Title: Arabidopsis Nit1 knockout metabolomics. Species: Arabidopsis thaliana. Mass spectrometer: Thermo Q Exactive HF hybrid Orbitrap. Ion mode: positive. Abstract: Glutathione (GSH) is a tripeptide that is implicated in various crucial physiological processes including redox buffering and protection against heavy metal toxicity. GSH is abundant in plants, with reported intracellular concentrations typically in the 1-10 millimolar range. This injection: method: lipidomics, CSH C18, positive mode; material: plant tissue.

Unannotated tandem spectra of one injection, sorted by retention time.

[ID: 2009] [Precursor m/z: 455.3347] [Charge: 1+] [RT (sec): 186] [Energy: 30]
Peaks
113.838 ... 1
455.335 ... 100
$$$$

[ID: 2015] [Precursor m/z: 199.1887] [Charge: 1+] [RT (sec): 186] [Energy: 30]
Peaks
74.097 ... 2
100.076 ... 1
199.189 ... 100
$$$$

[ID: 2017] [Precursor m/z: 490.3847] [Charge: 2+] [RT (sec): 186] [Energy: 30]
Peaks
74.181 ... 2
87.595 ... 3
99.081 ... 4
101.096 ... 15
115.075 ... 9
115.112 ... 71
116.115 ... 3
117.091 ... 90
159.138 ... 4
173.154 ... 100
174.157 ... 3
175.133 ... 36
191.165 ... 3
204.435 ... 2
212.572 ... 6
212.597 ... 17
231.196 ... 23
233.175 ... 26
291.218 ... 5
300.597 ... 3
304.211 ... 4
322.492 ... 2
349.263 ... 3
447.099 ... 2
540.022 ... 2
732.544 ... 3
$$$$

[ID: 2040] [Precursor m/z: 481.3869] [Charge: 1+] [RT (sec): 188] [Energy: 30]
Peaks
80.948 ... 3
82.945 ... 26
109.101 ... 1
151.112 ... 1
219.064 ... 1
421.293 ... 2
481.387 ... 100
$$$$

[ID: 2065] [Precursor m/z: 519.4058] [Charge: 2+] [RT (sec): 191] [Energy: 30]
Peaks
99.081 ... 5
101.096 ... 12
115.076 ... 8
115.112 ... 74
117.091 ... 80
157.123 ... 2
159.139 ... 4
173.154 ... 100
174.159 ... 4
175.133 ... 33
231.196 ... 21
233.176 ... 25
251.187 ... 2
289.238 ... 4
291.217 ... 6
349.259 ... 4
732.543 ... 4
790.587 ... 5
$$$$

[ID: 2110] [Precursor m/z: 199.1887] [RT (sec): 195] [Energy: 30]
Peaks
74.096 ... 1
100.076 ... 1
199.189 ... 100
$$$$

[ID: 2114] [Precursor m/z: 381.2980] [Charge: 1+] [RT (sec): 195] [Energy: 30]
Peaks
95.320 ... 1
381.298 ... 100
$$$$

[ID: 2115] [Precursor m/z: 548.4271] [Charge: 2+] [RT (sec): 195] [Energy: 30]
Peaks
99.081 ... 6
101.096 ... 14
115.076 ... 11
115.112 ... 69
117.091 ... 80
157.122 ... 4
159.138 ... 5
173.154 ... 100
174.157 ... 3
175.133 ... 32
231.196 ... 21
233.175 ... 21
249.206 ... 4
289.237 ... 3
291.216 ... 9
307.247 ... 3
349.259 ... 5
405.321 ... 4
407.299 ... 3
732.543 ... 3
790.583 ... 3
848.628 ... 4
$$$$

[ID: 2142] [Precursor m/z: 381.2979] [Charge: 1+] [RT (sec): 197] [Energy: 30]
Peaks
217.395 ... 2
381.298 ... 100
$$$$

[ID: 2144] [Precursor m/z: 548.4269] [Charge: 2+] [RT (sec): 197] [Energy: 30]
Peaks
99.080 ... 3
101.097 ... 12
115.075 ... 12
115.112 ... 67
117.091 ... 71
131.190 ... 4
134.799 ... 3
148.673 ... 3
151.075 ... 4
173.154 ... 100
174.157 ... 5
175.133 ... 21
186.116 ... 3
192.369 ... 3
231.196 ... 15
233.175 ... 24
252.503 ... 3
304.225 ... 5
314.537 ... 4
395.286 ... 3
1007.448 ... 3
$$$$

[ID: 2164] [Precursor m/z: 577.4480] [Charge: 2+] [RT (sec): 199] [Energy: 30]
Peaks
97.101 ... 2
99.081 ... 6
101.096 ... 15
115.076 ... 12
115.112 ... 61
117.091 ... 83
159.139 ... 3
173.154 ... 100
174.158 ... 2
175.133 ... 35
217.976 ... 6
231.196 ... 21
233.175 ... 27
249.205 ... 3
289.238 ... 3
291.216 ... 4
307.249 ... 3
347.279 ... 2
349.259 ... 2
405.320 ... 3
790.588 ... 2
906.664 ... 3
$$$$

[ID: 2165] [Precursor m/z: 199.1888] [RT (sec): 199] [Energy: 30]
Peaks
74.097 ... 2
100.076 ... 1
199.189 ... 100
$$$$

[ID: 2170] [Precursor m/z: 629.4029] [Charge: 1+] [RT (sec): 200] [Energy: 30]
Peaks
73.047 ... 5
91.058 ... 7
126.060 ... 1
149.045 ... 1
167.055 ... 1
219.041 ... 1
223.064 ... 4
224.064 ... 3
225.043 ... 3
226.043 ... 2
285.010 ... 5
286.010 ... 5
299.062 ... 3
300.062 ... 4
355.071 ... 6
356.071 ... 9
359.029 ... 2
360.028 ... 2
371.102 ... 3
372.103 ... 4
374.081 ... 1
429.088 ... 1
430.092 ... 1
629.403 ... 100
$$$$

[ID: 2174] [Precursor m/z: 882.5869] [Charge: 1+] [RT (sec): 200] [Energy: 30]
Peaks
86.097 ... 11
125.000 ... 6
184.073 ... 100
712.456 ... 4
882.586 ... 13
$$$$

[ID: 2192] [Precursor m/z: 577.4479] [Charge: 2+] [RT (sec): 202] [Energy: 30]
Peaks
79.865 ... 3
87.044 ... 3
87.681 ... 2
99.081 ... 4
101.096 ... 17
107.546 ... 2
115.076 ... 9
115.112 ... 67
117.091 ... 72
152.351 ... 2
154.622 ... 2
157.123 ... 3
159.138 ... 3
173.154 ... 100
175.133 ... 30
191.165 ... 3
220.878 ... 2
231.196 ... 22
232.272 ... 2
233.175 ... 26
249.206 ... 3
289.238 ... 5
291.217 ... 4
304.196 ... 3
304.228 ... 3
347.289 ... 2
349.260 ... 4
407.302 ... 3
544.709 ... 3
$$$$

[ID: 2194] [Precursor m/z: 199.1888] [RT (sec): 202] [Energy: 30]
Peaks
74.096 ... 2
100.076 ... 1
199.189 ... 100
$$$$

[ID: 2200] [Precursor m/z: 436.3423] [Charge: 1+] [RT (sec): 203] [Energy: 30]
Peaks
71.086 ... 17
106.954 ... 3
149.024 ... 100
167.034 ... 19
184.074 ... 31
219.053 ... 3
219.074 ... 3
288.909 ... 3
335.834 ... 3
358.376 ... 3
$$$$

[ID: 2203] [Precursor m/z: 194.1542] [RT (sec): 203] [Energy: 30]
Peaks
98.060 ... 1
104.071 ... 3
129.073 ... 2
135.044 ... 3
194.154 ... 100
$$$$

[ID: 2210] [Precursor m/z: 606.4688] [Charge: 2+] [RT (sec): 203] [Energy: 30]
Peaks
87.044 ... 2
99.081 ... 8
101.096 ... 19
115.075 ... 12
115.112 ... 64
117.091 ... 84
159.138 ... 3
173.154 ... 100
174.158 ... 2
175.133 ... 36
231.196 ... 25
233.175 ... 26
289.237 ... 3
291.218 ... 7
307.248 ... 2
407.302 ... 2
906.671 ... 3
$$$$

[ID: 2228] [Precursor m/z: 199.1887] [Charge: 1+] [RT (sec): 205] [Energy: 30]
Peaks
74.097 ... 2
83.086 ... 1
199.189 ... 100
$$$$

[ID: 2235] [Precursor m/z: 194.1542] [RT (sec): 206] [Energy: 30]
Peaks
98.060 ... 1
104.071 ... 5
129.073 ... 2
135.044 ... 4
194.154 ... 100
$$$$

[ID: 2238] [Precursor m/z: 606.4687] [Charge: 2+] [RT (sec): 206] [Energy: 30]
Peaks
81.070 ... 3
87.044 ... 2
99.081 ... 6
101.096 ... 15
115.075 ... 8
115.112 ... 64
117.091 ... 74
159.138 ... 2
173.154 ... 100
175.133 ... 26
218.451 ... 3
231.196 ... 17
233.175 ... 23
249.207 ... 3
289.236 ... 3
291.218 ... 3
349.259 ... 3
405.324 ... 3
407.302 ... 2
588.469 ... 2
906.676 ... 3
$$$$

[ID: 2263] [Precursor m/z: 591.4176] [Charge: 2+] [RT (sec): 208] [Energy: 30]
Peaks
147.848 ... 1
147.860 ... 1
213.934 ... 2
591.417 ... 100
$$$$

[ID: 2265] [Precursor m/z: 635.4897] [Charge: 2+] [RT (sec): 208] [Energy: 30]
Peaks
87.044 ... 3
99.081 ... 6
101.096 ... 15
115.075 ... 9
115.112 ... 70
117.091 ... 80
157.122 ... 3
159.138 ... 5
173.154 ... 100
174.157 ... 7
175.133 ... 30
231.196 ... 21
233.175 ... 26
249.206 ... 3
289.238 ... 4
291.217 ... 6
349.259 ... 3
405.319 ... 3
906.665 ... 4
964.711 ... 3
$$$$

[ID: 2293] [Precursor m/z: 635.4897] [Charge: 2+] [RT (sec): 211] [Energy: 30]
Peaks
99.080 ... 5
101.096 ... 16
115.076 ... 13
115.112 ... 67
117.091 ... 73
157.121 ... 2
159.138 ... 6
173.154 ... 100
174.159 ... 4
175.133 ... 29
231.196 ... 22
233.175 ... 24
249.206 ... 5
289.238 ... 3
291.216 ... 7
349.259 ... 2
405.322 ... 2
964.702 ... 2
$$$$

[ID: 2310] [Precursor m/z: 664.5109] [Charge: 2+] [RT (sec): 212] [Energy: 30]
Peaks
87.044 ... 3
99.080 ... 7
101.096 ... 14
115.076 ... 10
115.112 ... 63
117.091 ... 70
157.123 ... 3
159.138 ... 5
173.154 ... 100
174.158 ... 3
175.133 ... 30
191.165 ... 3
231.196 ... 23
233.175 ... 27
249.208 ... 4
269.719 ... 2
289.237 ... 5
291.216 ... 6
307.247 ... 4
347.280 ... 3
349.259 ... 4
365.289 ... 3
405.322 ... 5
407.301 ... 3
463.362 ... 3
482.369 ... 2
906.669 ... 2
964.706 ... 3
1022.762 ... 3
1080.792 ... 2
$$$$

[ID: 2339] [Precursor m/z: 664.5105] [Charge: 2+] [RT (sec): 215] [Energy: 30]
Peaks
81.070 ... 2
87.044 ... 2
99.080 ... 6
101.096 ... 13
115.075 ... 12
115.112 ... 65
117.091 ... 74
159.138 ... 5
173.154 ... 100
174.158 ... 2
175.133 ... 28
184.073 ... 4
191.164 ... 4
217.878 ... 2
231.195 ... 21
233.175 ... 24
289.237 ... 4
291.217 ... 6
307.248 ... 4
347.280 ... 4
349.257 ... 4
405.319 ... 2
463.361 ... 2
906.680 ... 3
$$$$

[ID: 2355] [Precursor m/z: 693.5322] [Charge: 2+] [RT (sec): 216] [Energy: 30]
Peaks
87.044 ... 4
97.101 ... 3
99.081 ... 7
101.096 ... 14
115.076 ... 11
115.112 ... 58
116.115 ... 2
117.091 ... 71
157.123 ... 3
159.138 ... 5
173.154 ... 100
174.157 ... 4
175.133 ... 29
191.164 ... 4
231.196 ... 22
233.175 ... 26
249.207 ... 5
269.720 ... 3
289.239 ... 5
291.217 ... 7
307.249 ... 3
347.282 ... 3
349.257 ... 3
365.292 ... 4
405.322 ... 5
407.301 ... 3
463.363 ... 3
465.342 ... 2
482.368 ... 2
964.713 ... 2
1022.763 ... 3
1080.791 ... 2
1138.831 ... 3
$$$$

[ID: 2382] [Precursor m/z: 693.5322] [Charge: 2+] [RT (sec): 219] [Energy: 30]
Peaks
87.044 ... 3
99.080 ... 6
101.096 ... 15
115.076 ... 9
115.112 ... 67
117.091 ... 77
159.138 ... 5
173.154 ... 100
174.157 ... 5
175.133 ... 29
191.164 ... 3
231.196 ... 19
233.175 ... 28
249.206 ... 5
289.238 ... 5
291.217 ... 6
307.248 ... 2
405.320 ... 2
463.366 ... 3
$$$$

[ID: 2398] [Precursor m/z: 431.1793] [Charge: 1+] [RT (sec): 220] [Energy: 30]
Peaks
184.073 ... 1
297.279 ... 1
415.148 ... 1
416.155 ... 2
431.179 ... 100
$$$$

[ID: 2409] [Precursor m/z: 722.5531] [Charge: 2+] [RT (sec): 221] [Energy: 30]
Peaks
87.044 ... 4
97.101 ... 3
99.081 ... 6
101.096 ... 14
115.076 ... 10
115.112 ... 59
117.091 ... 70
157.122 ... 4
159.138 ... 4
173.154 ... 100
174.157 ... 4
175.133 ... 28
191.164 ... 3
231.196 ... 21
233.175 ... 26
249.206 ... 4
269.720 ... 2
289.238 ... 5
291.217 ... 5
307.247 ... 3
347.281 ... 2
349.258 ... 4
365.289 ... 3
405.321 ... 4
407.300 ... 3
463.362 ... 3
482.371 ... 2
581.479 ... 6
1022.749 ... 2
1080.792 ... 2
1138.835 ... 3
$$$$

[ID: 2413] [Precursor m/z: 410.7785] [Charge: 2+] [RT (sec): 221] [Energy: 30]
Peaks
81.070 ... 2
86.097 ... 10
93.070 ... 2
95.086 ... 2
104.107 ... 3
125.000 ... 4
175.149 ... 2
179.143 ... 4
184.074 ... 100
185.077 ... 3
303.232 ... 8
305.248 ... 3
359.259 ... 7
410.778 ... 7
637.484 ... 10
638.484 ... 3
$$$$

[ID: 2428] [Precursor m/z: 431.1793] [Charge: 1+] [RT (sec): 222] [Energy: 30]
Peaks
81.070 ... 1
95.086 ... 1
184.074 ... 3
395.361 ... 1
413.368 ... 2
415.152 ... 1
416.155 ... 1
431.179 ... 100
$$$$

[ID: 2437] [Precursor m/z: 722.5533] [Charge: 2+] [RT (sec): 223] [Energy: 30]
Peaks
87.044 ... 2
99.081 ... 7
101.096 ... 17
115.076 ... 11
115.112 ... 62
117.091 ... 67
118.094 ... 2
157.122 ... 2
159.139 ... 7
173.154 ... 100
174.157 ... 3
175.133 ... 30
231.196 ... 21
233.175 ... 29
249.207 ... 6
291.217 ... 3
304.217 ... 6
307.248 ... 2
347.280 ... 2
407.297 ... 2
465.342 ... 2
1080.802 ... 5
$$$$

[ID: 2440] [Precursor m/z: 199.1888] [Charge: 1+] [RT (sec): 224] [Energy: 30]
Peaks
74.097 ... 2
100.076 ... 1
199.189 ... 100
$$$$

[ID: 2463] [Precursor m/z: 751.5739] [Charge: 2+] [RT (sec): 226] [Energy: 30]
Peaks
87.044 ... 4
97.102 ... 3
99.080 ... 8
101.096 ... 14
115.076 ... 11
115.112 ... 70
116.115 ... 2
117.091 ... 78
157.123 ... 3
159.138 ... 5
173.154 ... 100
174.158 ... 3
175.133 ... 27
184.074 ... 4
191.165 ... 3
231.195 ... 19
233.175 ... 24
249.207 ... 4
289.238 ... 4
291.217 ... 6
307.250 ... 3
347.281 ... 3
349.262 ... 3
365.291 ... 2
405.322 ... 3
407.301 ... 2
463.363 ... 2
482.368 ... 3
1080.798 ... 3
1138.826 ... 2
$$$$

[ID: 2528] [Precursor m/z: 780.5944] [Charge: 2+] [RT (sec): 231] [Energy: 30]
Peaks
87.044 ... 3
99.081 ... 7
101.096 ... 13
115.076 ... 10
115.112 ... 58
117.091 ... 67
159.138 ... 3
173.154 ... 100
175.133 ... 28
184.074 ... 14
212.581 ... 19
231.196 ... 19
233.174 ... 26
249.207 ... 7
289.235 ... 5
291.216 ... 7
307.250 ... 3
347.279 ... 2
482.368 ... 2
567.440 ... 3
639.498 ... 9
1138.837 ... 3
$$$$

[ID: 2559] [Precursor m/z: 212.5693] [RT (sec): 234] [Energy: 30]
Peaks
90.862 ... 41
105.045 ... 54
141.000 ... 100
171.117 ... 45
$$$$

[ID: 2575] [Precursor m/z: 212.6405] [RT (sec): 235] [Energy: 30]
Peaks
77.407 ... 56
95.050 ... 56
141.001 ... 100
$$$$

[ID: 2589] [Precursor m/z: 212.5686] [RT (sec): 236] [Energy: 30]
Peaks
70.065 ... 18
95.049 ... 39
141.001 ... 100
154.812 ... 18
$$$$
